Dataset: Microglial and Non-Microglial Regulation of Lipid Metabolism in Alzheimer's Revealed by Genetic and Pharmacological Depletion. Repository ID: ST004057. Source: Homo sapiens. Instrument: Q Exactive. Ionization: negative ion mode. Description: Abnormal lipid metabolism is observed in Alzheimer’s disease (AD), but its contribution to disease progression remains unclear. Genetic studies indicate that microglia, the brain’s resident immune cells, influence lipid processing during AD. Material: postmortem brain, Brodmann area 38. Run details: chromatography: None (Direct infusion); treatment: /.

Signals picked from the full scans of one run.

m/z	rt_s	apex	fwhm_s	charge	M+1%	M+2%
809.427	231	3.2e4	13	-	-	-
711.471	231	3.2e4	6	-	-	-
788.575	231	2.9e4	5	-	-	-
870.550	232	3.0e4	3	-	-	-
780.944	233	3.5e4	4	-	-	-
676.437	233	3.5e4	5	-	-	-
809.567	233	3.1e4	8	-	-	-
826.671	234	3.3e4	4	-	-	-
956.916	234	2.7e4	5	-	-	-
850.922	234	2.3e4	6	-	-	-
593.231	234	2.8e4	5	-	-	-
736.944	235	4.2e4	6	-	-	-
959.415	235	3.3e4	6	-	-	-
711.973	235	2.9e4	10	-	-	-
767.512	235	2.8e4	5	-	-	-
595.910	236	3.5e4	5	-	-	-
566.948	236	3.0e4	4	-	-	-
909.419	237	2.7e4	4	-	-	-
708.931	239	3.2e4	2	-	-	-
